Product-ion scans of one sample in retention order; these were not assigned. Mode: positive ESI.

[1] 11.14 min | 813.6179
150.133 | 241
151.136 | 92
537.026 | 92
552.369 | 95
664.437 | 81
676.619 | 103
702.564 | 98
706.634 | 1000
707.646 | 377
708.653 | 122
755.620 | 79
773.512 | 98
783.694 | 119
784.132 | 98
790.518 | 117
792.329 | 149
809.763 | 103
810.047 | 149
810.701 | 165
811.302 | 81
811.625 | 171
811.727 | 141

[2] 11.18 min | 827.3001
388.383 | 304
645.966 | 357
652.675 | 375
686.471 | 268
718.656 | 259
801.164 | 304
801.777 | 259
802.048 | 295
802.283 | 464
808.560 | 384
810.537 | 295
812.815 | 330
813.044 | 634
813.316 | 509
813.716 | 321
823.668 | 384
824.023 | 295
824.297 | 277
824.782 | 339
825.137 | 402
825.524 | 366
825.755 | 1000

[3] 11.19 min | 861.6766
319.234 | 112
320.237 | 126
353.717 | 119
495.301 | 112
595.504 | 137
611.393 | 155
765.668 | 401
766.692 | 206
825.701 | 1000
826.695 | 671
827.711 | 740
828.717 | 329
833.345 | 119
838.292 | 155
855.872 | 144
857.047 | 123
857.709 | 116
858.661 | 130
859.369 | 126
859.563 | 173
859.704 | 394
861.670 | 639

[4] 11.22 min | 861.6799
309.208 | 121
319.236 | 121
321.699 | 92
396.325 | 87
469.292 | 90
706.623 | 129
707.642 | 145
743.979 | 98
765.688 | 280
768.694 | 140
792.257 | 87
825.695 | 1000
826.702 | 776
827.705 | 475
828.109 | 119
828.710 | 145
842.553 | 100
849.803 | 90
857.712 | 237
859.459 | 98
859.691 | 232
861.679 | 581

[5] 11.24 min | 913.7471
319.225 | 181
335.203 | 167
428.897 | 144
534.331 | 144
606.898 | 139
607.495 | 139
615.484 | 185
630.465 | 185
693.940 | 139
766.489 | 157
834.302 | 162
849.822 | 167
872.569 | 171
885.174 | 194
900.583 | 139
908.905 | 181
909.718 | 528
910.720 | 662
911.357 | 148
911.705 | 546
912.111 | 148
913.743 | 1000

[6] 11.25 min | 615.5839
163.070 | 58
275.143 | 50
282.273 | 68
334.235 | 68
336.219 | 86
344.333 | 72
371.228 | 68
385.950 | 40
393.222 | 65
416.317 | 47
417.241 | 104
444.442 | 68
482.461 | 101
483.385 | 47
529.391 | 76
571.469 | 94
581.586 | 72
600.545 | 61
612.375 | 58
612.596 | 58
613.558 | 173
615.583 | 1000

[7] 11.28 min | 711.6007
236.098 | 72
280.178 | 57
314.254 | 54
383.287 | 66
415.328 | 203
416.327 | 155
435.292 | 89
600.024 | 69
608.454 | 57
610.358 | 75
614.475 | 66
643.425 | 57
692.631 | 72
694.410 | 66
706.506 | 89
707.386 | 57
707.642 | 77
708.612 | 126
709.390 | 66
709.613 | 66
709.984 | 77
711.605 | 1000

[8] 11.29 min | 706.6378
207.096 | 196
305.301 | 135
318.323 | 129
359.181 | 196
367.235 | 117
385.161 | 117
392.199 | 129
404.351 | 166
423.358 | 117
425.340 | 147
438.375 | 153
444.469 | 141
447.350 | 141
487.318 | 129
543.610 | 117
558.559 | 153
637.569 | 129
641.373 | 123
667.595 | 135
704.636 | 178
704.898 | 141
706.642 | 1000

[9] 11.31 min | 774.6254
150.134 | 58
292.234 | 65
461.344 | 54
492.382 | 78
495.315 | 69
625.538 | 63
628.140 | 82
663.156 | 104
664.459 | 69
683.584 | 58
703.663 | 65
704.632 | 82
706.635 | 1000
707.636 | 732
708.644 | 117
709.670 | 65
728.607 | 65
753.048 | 73
771.568 | 73
772.360 | 60
772.668 | 56
774.620 | 58

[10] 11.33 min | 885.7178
333.209 | 265
334.203 | 61
335.227 | 219
549.250 | 56
550.261 | 80
584.865 | 55
608.276 | 74
609.275 | 313
610.268 | 148
627.464 | 219
628.471 | 68
629.469 | 116
683.445 | 59
708.625 | 79
759.499 | 53
861.775 | 55
881.714 | 82
882.078 | 82
882.588 | 92
882.793 | 59
883.712 | 771
885.720 | 1000

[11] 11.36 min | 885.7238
319.234 | 65
333.205 | 131
334.205 | 59
335.225 | 134
336.228 | 75
549.249 | 153
550.265 | 75
592.257 | 65
608.264 | 113
609.273 | 327
610.270 | 126
627.460 | 118
628.474 | 61
629.481 | 147
630.481 | 84
781.481 | 92
864.584 | 66
881.684 | 75
882.572 | 110
882.816 | 71
883.711 | 678
885.721 | 1000

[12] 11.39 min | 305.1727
169.082 | 125
212.237 | 77
241.050 | 96
263.159 | 91
305.177 | 1000

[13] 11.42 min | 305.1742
150.033 | 71
197.066 | 115
212.232 | 99
213.250 | 111
238.218 | 154
247.145 | 99
250.170 | 67
262.157 | 103
284.108 | 55
305.173 | 1000

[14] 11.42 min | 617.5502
249.143 | 55
261.147 | 104
287.956 | 49
302.301 | 55
318.267 | 55
331.943 | 107
333.222 | 49
347.225 | 92
350.332 | 67
399.237 | 52
447.242 | 83
484.802 | 83
522.506 | 55
540.019 | 67
552.504 | 64
579.512 | 49
584.587 | 49
589.004 | 138
594.524 | 61
614.547 | 107
615.359 | 58
615.583 | 1000

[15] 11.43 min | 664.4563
150.126 | 64
275.270 | 68
292.299 | 83
297.191 | 89
305.200 | 64
307.231 | 71
347.177 | 71
353.189 | 64
376.949 | 64
377.333 | 83
383.075 | 83
396.224 | 68
407.378 | 86
440.219 | 77
495.258 | 68
528.574 | 92
546.572 | 74
559.373 | 77
577.489 | 80
645.610 | 114
662.415 | 233
664.464 | 1000

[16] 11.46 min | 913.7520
251.119 | 179
579.528 | 271
629.503 | 185
657.506 | 191
714.953 | 185
819.509 | 241
881.157 | 191
887.793 | 228
892.871 | 222
895.158 | 210
896.551 | 191
898.805 | 191
900.356 | 759
909.736 | 488
910.536 | 185
910.704 | 259
910.904 | 191
911.225 | 210
911.405 | 185
911.609 | 494
911.739 | 593
913.758 | 1000

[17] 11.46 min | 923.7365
319.230 | 148
351.227 | 156
359.253 | 140
420.372 | 132
503.234 | 169
563.375 | 128
627.492 | 276
653.465 | 136
655.490 | 140
676.287 | 128
677.310 | 181
721.461 | 144
806.242 | 128
823.803 | 136
858.074 | 140
888.743 | 177
900.430 | 152
919.548 | 189
920.566 | 169
921.663 | 206
921.836 | 235
923.738 | 1000

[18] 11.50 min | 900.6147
321.253 | 201
362.134 | 201
503.749 | 187
515.231 | 201
553.389 | 222
588.323 | 187
609.067 | 250
639.051 | 236
662.795 | 208
709.984 | 264
765.854 | 229
797.991 | 257
823.528 | 472
824.517 | 305
848.131 | 236
866.929 | 201
883.533 | 500
885.548 | 299
897.107 | 222
897.735 | 514
897.997 | 229
898.753 | 1000

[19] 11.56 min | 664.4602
276.244 | 126
303.133 | 152
327.325 | 152
359.350 | 147
396.208 | 325
417.346 | 141
458.487 | 131
461.344 | 178
467.306 | 131
485.496 | 126
500.321 | 147
528.556 | 215
565.344 | 136
574.570 | 236
598.541 | 120
607.432 | 194
614.649 | 120
619.431 | 136
661.483 | 393
662.416 | 162
662.617 | 126
664.458 | 1000

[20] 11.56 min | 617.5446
165.094 | 202
293.281 | 185
296.927 | 202
334.282 | 193
346.311 | 202
347.296 | 218
416.942 | 118
421.327 | 177
429.280 | 193
454.374 | 135
455.122 | 143
499.267 | 252
501.477 | 168
539.969 | 168
551.052 | 177
555.490 | 151
580.526 | 168
588.540 | 151
599.477 | 168
600.477 | 185
614.444 | 143
615.583 | 1000

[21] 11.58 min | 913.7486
335.218 | 239
432.376 | 184
440.794 | 368
570.357 | 209
607.306 | 178
613.891 | 178
629.500 | 264
631.355 | 172
688.108 | 258
727.948 | 215
764.302 | 307
775.516 | 190
793.208 | 184
853.561 | 196
909.876 | 221
909.938 | 178
910.706 | 264
910.742 | 227
910.951 | 368
911.341 | 650
911.748 | 718
913.747 | 1000

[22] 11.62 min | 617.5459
204.107 | 147
247.927 | 127
274.942 | 153
333.292 | 173
362.328 | 153
391.265 | 167
400.218 | 147
440.246 | 140
465.998 | 173
503.492 | 240
529.391 | 227
531.447 | 147
534.729 | 180
555.445 | 227
557.418 | 173
572.368 | 147
597.216 | 127
604.247 | 213
613.527 | 173
614.488 | 180
615.576 | 753
617.548 | 1000

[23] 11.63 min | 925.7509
376.281 | 186
431.409 | 222
454.293 | 192
511.317 | 174
570.859 | 204
613.486 | 210
627.500 | 228
655.430 | 180
669.392 | 174
812.008 | 198
833.198 | 174
852.500 | 216
853.393 | 234
866.385 | 186
882.331 | 180
885.363 | 234
903.359 | 216
912.078 | 222
912.406 | 180
921.585 | 222
923.737 | 1000
925.762 | 820

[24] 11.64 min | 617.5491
249.153 | 112
263.066 | 130
307.253 | 101
333.269 | 160
334.282 | 95
338.268 | 95
359.289 | 95
376.318 | 107
478.953 | 260
520.541 | 107
532.461 | 118
539.990 | 142
559.509 | 148
568.319 | 118
572.612 | 118
576.478 | 142
580.609 | 160
584.557 | 142
597.543 | 107
615.451 | 355
615.575 | 574
617.541 | 1000

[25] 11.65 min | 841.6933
349.199 | 174
469.762 | 161
515.390 | 224
583.240 | 180
585.449 | 286
619.535 | 174
706.633 | 646
707.640 | 342
744.918 | 168
820.294 | 174
823.821 | 236
832.554 | 186
837.751 | 261
838.039 | 304
838.301 | 516
838.567 | 286
838.824 | 410
839.061 | 435
839.715 | 360
839.880 | 168
840.054 | 174
841.695 | 1000

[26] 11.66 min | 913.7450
335.222 | 184
418.127 | 158
433.238 | 168
616.246 | 204
617.513 | 230
657.514 | 219
750.968 | 189
833.915 | 189
863.891 | 168
868.901 | 179
870.593 | 204
885.098 | 163
889.864 | 168
892.947 | 199
904.816 | 163
909.672 | 173
909.738 | 250
910.235 | 158
910.753 | 265
911.372 | 194
911.752 | 281
913.749 | 1000

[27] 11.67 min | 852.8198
189.147 | 158
190.166 | 163
226.146 | 138
261.157 | 133
351.215 | 128
441.303 | 133
532.726 | 143
646.890 | 138
692.698 | 168
694.964 | 153
716.948 | 133
783.633 | 158
827.081 | 138
827.558 | 153
831.579 | 148
834.326 | 173
838.312 | 204
840.001 | 199
849.320 | 173
849.553 | 204
850.695 | 138
852.818 | 1000

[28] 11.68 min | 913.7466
335.241 | 175
339.312 | 126
614.475 | 135
625.379 | 121
657.512 | 161
691.390 | 130
755.446 | 144
771.333 | 130
774.310 | 152
852.816 | 126
856.151 | 139
882.369 | 126
890.549 | 139
893.347 | 166
902.861 | 161
909.704 | 188
910.727 | 229
911.192 | 126
911.363 | 170
911.616 | 350
911.700 | 332
913.744 | 1000

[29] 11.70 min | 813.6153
150.138 | 330
238.051 | 128
403.451 | 124
500.749 | 151
590.383 | 124
613.900 | 133
631.515 | 142
706.634 | 1000
707.429 | 151
707.644 | 844
708.642 | 422
755.464 | 165
755.890 | 197
772.253 | 142
772.484 | 165
774.665 | 124
792.508 | 193
793.532 | 138
794.706 | 174
798.351 | 216
798.555 | 142
810.716 | 142

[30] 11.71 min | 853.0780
621.432 | 393
715.464 | 333
719.973 | 393
726.521 | 369
781.494 | 524
788.870 | 369
792.544 | 619
806.930 | 440
813.625 | 321
821.975 | 345
827.286 | 393
838.598 | 417
842.405 | 536
845.608 | 345
849.134 | 452
849.635 | 560
849.713 | 369
849.754 | 678
850.119 | 357
850.356 | 381
851.542 | 357
853.085 | 1000

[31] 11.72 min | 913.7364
550.259 | 128
568.227 | 196
605.188 | 192
633.224 | 123
641.051 | 164
657.503 | 187
667.777 | 151
706.635 | 128
729.583 | 137
735.484 | 137
816.537 | 123
865.784 | 123
890.111 | 132
892.471 | 137
904.068 | 151
909.737 | 256
910.867 | 187
911.086 | 137
911.416 | 155
911.740 | 274
911.954 | 205
913.741 | 1000

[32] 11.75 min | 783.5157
163.086 | 169
351.347 | 175
378.249 | 182
413.340 | 240
464.279 | 169
485.406 | 175
497.309 | 234
540.152 | 182
653.392 | 227
658.158 | 169
679.357 | 169
680.621 | 175
694.418 | 286
763.105 | 273
763.498 | 221
767.019 | 227
769.104 | 175
780.095 | 266
780.282 | 253
780.506 | 351
781.486 | 1000
781.676 | 273

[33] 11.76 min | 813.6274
150.135 | 234
501.077 | 69
537.223 | 81
539.101 | 69
584.880 | 91
683.034 | 72
693.940 | 77
706.634 | 1000
707.640 | 438
713.981 | 72
728.614 | 93
751.020 | 93
777.542 | 124
791.062 | 100
795.544 | 79
797.811 | 79
798.045 | 69
808.778 | 72
809.812 | 72
810.301 | 134
811.722 | 232
812.085 | 100

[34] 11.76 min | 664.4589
206.189 | 172
289.288 | 71
293.215 | 97
317.323 | 80
336.886 | 80
342.219 | 92
396.213 | 71
406.234 | 126
438.212 | 80
443.421 | 71
445.450 | 88
457.464 | 134
492.354 | 92
527.569 | 113
561.576 | 88
574.546 | 76
619.373 | 101
660.106 | 84
661.478 | 134
662.499 | 105
662.910 | 113
664.459 | 1000

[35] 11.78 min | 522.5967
246.224 | 87
251.079 | 72
254.250 | 60
268.313 | 91
270.322 | 60
282.305 | 64
306.784 | 38
340.123 | 64
349.176 | 83
417.202 | 87
435.244 | 38
473.305 | 45
502.448 | 49
519.247 | 49
519.393 | 83
520.148 | 38
520.381 | 57
520.482 | 34
520.831 | 42
520.992 | 38
522.596 | 1000

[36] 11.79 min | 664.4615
283.264 | 76
311.289 | 84
313.339 | 69
327.337 | 84
337.143 | 65
373.393 | 95
415.213 | 69
439.270 | 76
443.260 | 88
461.331 | 95
527.545 | 107
576.830 | 80
615.313 | 92
615.634 | 84
616.420 | 111
625.618 | 73
633.311 | 80
656.491 | 73
661.448 | 92
661.641 | 130
662.447 | 134
664.458 | 1000

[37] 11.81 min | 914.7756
253.062 | 468
321.253 | 468
335.215 | 677
401.303 | 436
519.218 | 484
578.653 | 500
658.698 | 532
743.145 | 516
753.993 | 484
817.047 | 548
853.337 | 484
863.610 | 468
889.351 | 500
889.940 | 500
900.612 | 484
900.728 | 532
900.870 | 532
909.308 | 500
911.135 | 629
911.589 | 709
911.821 | 677
912.755 | 1000

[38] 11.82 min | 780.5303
437.788 | 548
449.334 | 387
484.339 | 403
522.331 | 726
581.693 | 500
665.407 | 371
674.382 | 371
679.524 | 532
693.235 | 403
694.460 | 661
707.634 | 564
708.642 | 1000
747.513 | 548
749.344 | 468
754.269 | 613
757.726 | 613
763.499 | 436
764.508 | 500
768.732 | 726
777.328 | 581
777.492 | 919
777.972 | 597

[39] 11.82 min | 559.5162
150.134 | 173
207.096 | 153
214.117 | 140
277.188 | 207
334.305 | 127
337.014 | 120
359.301 | 147
375.230 | 120
456.320 | 147
457.287 | 160
475.360 | 113
513.431 | 120
515.312 | 120
520.482 | 140
539.456 | 100
543.060 | 100
543.387 | 153
543.491 | 127
556.828 | 93
557.420 | 127
557.731 | 93
559.513 | 1000

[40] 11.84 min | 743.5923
223.136 | 474
281.171 | 407
289.180 | 474
405.297 | 407
447.331 | 948
556.362 | 610
571.438 | 441
572.399 | 356
605.642 | 491
663.911 | 339
669.590 | 441
676.619 | 407
681.586 | 390
690.837 | 661
695.654 | 559
710.562 | 339
723.535 | 423
739.902 | 525
740.037 | 390
740.726 | 695
741.624 | 1000
741.786 | 627

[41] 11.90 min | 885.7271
270.993 | 90
333.208 | 183
335.218 | 86
337.237 | 88
479.357 | 112
586.454 | 105
601.435 | 76
629.481 | 117
663.386 | 112
706.649 | 112
708.633 | 93
763.492 | 90
855.294 | 88
863.554 | 86
863.718 | 78
866.806 | 81
881.802 | 100
882.589 | 120
882.746 | 105
883.713 | 293
883.907 | 122
885.721 | 1000

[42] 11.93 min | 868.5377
315.102 | 219
413.189 | 206
468.795 | 200
563.739 | 200
583.278 | 271
611.276 | 374
632.653 | 290
651.400 | 239
694.981 | 206
731.771 | 329
820.543 | 200
824.718 | 213
827.708 | 471
828.709 | 252
836.845 | 194
842.080 | 226
853.058 | 213
864.350 | 400
864.598 | 858
865.710 | 361
866.833 | 226
868.531 | 1000

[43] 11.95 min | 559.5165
250.110 | 99
281.299 | 47
301.216 | 120
363.251 | 103
373.220 | 116
378.039 | 86
411.312 | 129
421.288 | 90
473.398 | 116
501.377 | 129
513.077 | 43
515.434 | 73
543.491 | 64
554.289 | 39
557.219 | 30
557.440 | 245
559.521 | 1000

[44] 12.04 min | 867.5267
209.267 | 43
270.990 | 102
312.302 | 56
329.031 | 61
474.291 | 42
484.030 | 54
583.252 | 270
611.293 | 225
612.289 | 94
643.429 | 45
732.737 | 42
781.513 | 105
796.209 | 47
802.355 | 49
827.696 | 49
862.973 | 54
863.830 | 60
864.343 | 87
864.557 | 45
864.847 | 46
865.484 | 47
867.530 | 1000

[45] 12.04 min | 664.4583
150.134 | 16
258.168 | 16
268.303 | 14
292.321 | 15
333.280 | 18
382.190 | 16
396.217 | 70
397.223 | 26
398.210 | 21
420.218 | 23
438.230 | 43
439.246 | 24
493.359 | 18
501.334 | 13
515.405 | 16
523.278 | 18
562.423 | 13
565.784 | 16
616.642 | 15
623.452 | 18
661.413 | 13
664.459 | 1000

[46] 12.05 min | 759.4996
335.110 | 82
338.197 | 125
351.263 | 75
465.282 | 82
499.295 | 82
583.487 | 79
585.441 | 151
586.438 | 90
588.468 | 97
625.762 | 108
634.450 | 97
640.970 | 90
647.490 | 82
662.450 | 90
692.614 | 100
744.014 | 79
754.886 | 100
756.364 | 115
757.199 | 93
757.425 | 147
757.587 | 158
759.506 | 1000

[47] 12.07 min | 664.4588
265.969 | 9
329.868 | 9
371.314 | 13
396.219 | 58
398.217 | 14
420.214 | 24
421.209 | 11
422.191 | 11
438.232 | 71
439.225 | 20
441.263 | 10
465.805 | 8
590.103 | 15
615.123 | 11
616.674 | 11
629.259 | 15
648.237 | 9
650.543 | 9
661.475 | 19
662.439 | 11
662.745 | 11
664.457 | 1000

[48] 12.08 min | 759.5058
177.006 | 74
216.924 | 92
322.168 | 95
359.253 | 89
407.932 | 86
415.278 | 92
526.096 | 95
584.474 | 92
585.459 | 128
586.454 | 119
627.389 | 134
682.830 | 104
694.393 | 80
725.113 | 83
743.249 | 101
743.718 | 95
745.492 | 86
750.706 | 125
756.465 | 140
757.137 | 116
757.468 | 83
759.508 | 1000

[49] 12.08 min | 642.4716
255.247 | 98
259.234 | 79
287.113 | 83
308.256 | 374
309.256 | 291
334.258 | 83
356.218 | 94
362.863 | 94
373.824 | 83
374.233 | 382
375.242 | 94
398.229 | 224
400.014 | 205
401.379 | 98
444.751 | 94
498.316 | 114
544.501 | 181
624.464 | 512
625.466 | 142
626.454 | 142
640.432 | 87
642.467 | 1000

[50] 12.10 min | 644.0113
308.263 | 160
309.258 | 262
356.221 | 529
357.220 | 165
374.233 | 558
398.233 | 277
399.232 | 146
444.791 | 238
482.307 | 141
505.210 | 155
513.771 | 126
520.206 | 160
544.500 | 384
546.542 | 141
602.337 | 131
624.464 | 772
625.460 | 354
626.479 | 204
640.921 | 126
641.385 | 432
642.474 | 1000
644.006 | 374

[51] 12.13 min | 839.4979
252.242 | 115
270.993 | 146
279.240 | 119
286.990 | 154
304.989 | 135
306.103 | 135
329.030 | 158
341.307 | 112
430.917 | 119
441.303 | 112
583.258 | 377
584.272 | 169
590.242 | 131
654.558 | 138
662.680 | 123
741.911 | 135
745.684 | 131
769.935 | 119
777.555 | 146
779.485 | 219
814.699 | 154
839.501 | 1000

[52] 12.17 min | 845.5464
285.043 | 248
315.283 | 206
411.286 | 227
417.241 | 234
428.106 | 206
504.347 | 262
513.756 | 234
601.039 | 340
619.524 | 787
620.539 | 1000
642.779 | 319
646.680 | 213
651.405 | 234
671.554 | 234
677.664 | 241
731.254 | 220
741.338 | 227
745.614 | 220
780.447 | 326
821.847 | 284
843.996 | 227
845.544 | 745

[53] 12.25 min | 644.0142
442.809 | 152
443.233 | 145
447.741 | 145
459.812 | 149
483.775 | 160
484.283 | 145
484.802 | 160
499.082 | 160
505.513 | 164
515.144 | 178
521.006 | 178
525.702 | 160
530.286 | 156
535.732 | 149
548.765 | 182
549.795 | 182
561.818 | 190
565.714 | 152
577.780 | 149
592.744 | 182
600.695 | 190
644.012 | 1000

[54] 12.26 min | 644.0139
313.271 | 106
344.877 | 115
450.199 | 101
480.391 | 103
490.763 | 149
491.449 | 96
495.698 | 132
500.721 | 106
505.683 | 103
517.375 | 101
530.786 | 96
536.765 | 149
542.823 | 123
550.289 | 106
553.745 | 103
561.999 | 103
563.496 | 103
572.801 | 163
585.358 | 108
617.069 | 108
640.728 | 176
644.016 | 1000

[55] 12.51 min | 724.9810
298.930 | 64
455.993 | 81
562.005 | 89
570.920 | 66
572.414 | 77
582.018 | 324
583.014 | 109
590.722 | 68
602.013 | 66
603.025 | 89
619.733 | 73
639.928 | 70
663.943 | 72
665.958 | 72
681.955 | 209
683.950 | 272
685.946 | 161
701.965 | 1000
702.967 | 229
703.958 | 349
711.957 | 238
713.964 | 256

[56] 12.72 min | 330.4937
193.007 | 99
205.896 | 74
209.880 | 255
221.929 | 88
223.946 | 83
227.891 | 219
236.880 | 83
237.882 | 253
245.898 | 266
246.908 | 86
252.904 | 117
254.887 | 113
258.857 | 142
263.906 | 1000
264.910 | 122
265.905 | 366
281.916 | 160
282.913 | 95
286.918 | 88
287.916 | 79
290.906 | 172
299.896 | 81

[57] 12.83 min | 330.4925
209.875 | 123
224.921 | 65
225.897 | 68
227.887 | 187
237.886 | 223
245.896 | 370
246.902 | 87
254.876 | 86
260.920 | 77
263.910 | 1000
264.907 | 147
265.909 | 113
268.914 | 87
269.916 | 74
281.918 | 294
284.962 | 70
287.912 | 67
289.907 | 65
297.903 | 91
299.903 | 87
307.901 | 67
310.266 | 72

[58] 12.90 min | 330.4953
209.878 | 187
210.886 | 56
227.885 | 267
231.905 | 44
236.862 | 49
237.880 | 152
245.895 | 268
248.899 | 56
254.886 | 48
263.909 | 1000
264.908 | 111
268.986 | 46
275.905 | 46
280.872 | 82
281.919 | 82
283.925 | 73
286.919 | 50
287.911 | 86
289.896 | 48
291.902 | 45
306.382 | 54
323.393 | 49

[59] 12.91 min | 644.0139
209.267 | 51
354.869 | 58
374.811 | 50
412.829 | 67
428.845 | 59
430.858 | 120
448.881 | 79
455.829 | 61
469.071 | 51
472.778 | 56
515.072 | 54
527.746 | 61
538.749 | 75
550.498 | 70
551.764 | 51
552.444 | 72
567.240 | 56
577.381 | 56
578.270 | 56
597.746 | 64
602.041 | 61
644.012 | 1000

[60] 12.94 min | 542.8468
314.854 | 644
327.141 | 268
350.880 | 268
369.881 | 312
374.823 | 255
391.291 | 306
401.252 | 293
404.825 | 248
410.849 | 535
411.286 | 268
412.438 | 299
427.130 | 261
428.851 | 1000
429.828 | 586
430.840 | 261
432.429 | 255
443.327 | 248
446.861 | 866
447.855 | 280
464.875 | 395
492.779 | 268
500.778 | 255

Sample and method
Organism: Cyanobacteria
Mass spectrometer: microTOF LC
Preparation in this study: Crude extracts and 75% and 100% MeOH fractions after C8 chromatography; analysed by LC-MS on a microTOF LC instrument.
Method: microTOF LC
Material: culture extract
Setting: freshwater
Dataset: Freshwater Cyanobacteria Crudes and Fractions University of Hawaii at Manoa
